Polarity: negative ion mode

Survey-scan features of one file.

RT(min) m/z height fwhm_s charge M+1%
0.12 306.778 6.6e1 5 - -
0.22 306.773 7.9e1 32 - -
0.26 250.932 5.2e1 15 - -
0.26 360.718 3.7e1 7 - -
0.26 362.716 3.7e1 6 - -
0.27 300.778 4.7e1 10 - -
0.27 364.712 4.3e1 9 - -
0.29 146.895 3.5e1 24 - -
0.36 307.777 5.4e1 35 - -
0.37 361.714 3.5e1 10 - -
0.39 308.771 6.0e1 16 - -
0.39 298.783 3.8e1 18 - -
0.44 300.778 5.2e1 13 - -
0.48 296.784 3.1e1 7 - -
0.49 250.933 4.1e1 16 - -
0.51 361.708 2.9e1 10 - -
0.53 246.930 4.4e1 11 - -
0.53 143.892 2.8e1 17 - -
0.54 308.775 6.1e1 18 - -
0.54 390.810 2.8e1 21 - -
0.56 304.774 8.8e1 22 - -
0.58 362.712 4.4e1 7 - -
0.60 310.770 4.4e1 10 - -
0.61 363.709 3.9e1 12 - -
0.66 146.892 3.7e1 12 - -
0.71 418.881 4.8e2 4 - -
0.71 274.949 3.9e2 4 - -
0.71 174.949 3.6e2 5 - -
0.71 273.953 3.6e2 4 - -
0.71 158.971 3.4e2 5 - -
0.71 290.928 1.9e2 4 - -
0.71 146.955 1.3e2 4 - -
0.71 130.978 1.0e2 4 - -
0.71 160.971 8.1e1 4 - -
0.71 114.984 7.6e1 4 - -
0.71 102.984 4.2e1 4 - -
0.71 246.848 3.3e1 6 - -
0.77 700.690 2.9e2 3 - -
0.77 448.816 2.1e2 3 - -
0.77 870.604 2.0e2 4 - -
0.78 296.873 7.0e2 3 - -
0.78 280.899 2.7e2 4 - -
0.83 333.047 4.3e2 4 - -
0.83 322.815 9.6e1 3 - -
0.83 250.847 9.1e1 4 - -
0.83 360.763 4.8e1 5 - -
0.85 404.895 1.5e2 4 - -
0.85 244.851 4.1e1 20 - -
0.85 238.849 3.7e1 6 - -
0.90 565.032 8.7e2 4 - -
0.90 243.892 1.9e2 4 - -
0.90 535.027 6.7e1 4 - -
0.90 224.843 2.8e1 6 - -
0.94 341.095 1.5e3 6 1 20
0.94 486.985 1.5e2 5 - -
0.94 480.989 1.1e2 6 - -
0.95 627.963 1.6e2 8 - -
0.95 531.033 6.8e1 4 - -
0.95 240.854 3.3e1 11 - -
0.97 133.008 2.8e2 6 - -
0.97 114.999 1.7e2 6 - -
0.97 216.897 1.5e2 13 - -
0.97 214.896 1.0e2 13 - -
0.97 322.944 9.8e1 6 - -
0.97 210.898 9.0e1 12 - -
0.97 218.900 6.5e1 12 - -
0.97 146.894 4.1e1 11 - -
0.99 262.924 7.3e1 11 - -
0.99 380.859 4.1e1 4 - -
0.99 447.818 3.3e1 13 - -
1.00 402.774 1.3e2 14 - -
1.00 403.776 1.3e2 8 - -
1.00 406.774 1.1e2 12 - -
1.00 398.776 6.5e1 8 - -
1.00 492.813 4.9e1 11 - -
1.00 397.775 4.6e1 9 - -
1.00 491.814 3.3e1 10 - -
1.00 382.855 2.9e1 10 - -
1.02 346.924 2.9e1 8 - -
1.04 215.898 5.3e1 8 - -
1.05 401.770 8.0e1 14 - -
1.05 399.773 6.0e1 9 - -
1.07 248.933 5.8e1 17 - -
1.07 489.811 3.5e1 9 - -
1.09 404.772 1.1e2 14 - -
1.09 250.938 4.6e1 6 - -
1.09 242.857 4.2e1 7 - -
1.09 488.805 3.9e1 7 - -
1.09 486.806 3.6e1 13 - -
1.09 144.892 3.2e1 41 - -
1.09 332.810 2.9e1 7 - -
1.11 403.770 1.1e2 7 - -
1.11 378.863 5.0e1 7 - -
1.11 380.862 5.0e1 6 - -
1.11 143.893 2.9e1 21 - -
1.12 407.777 4.1e1 10 - -
1.12 212.894 3.8e1 5 - -
1.12 240.858 3.7e1 23 - -
1.12 396.776 3.5e1 5 - -
1.14 420.858 3.0e1 9 - -
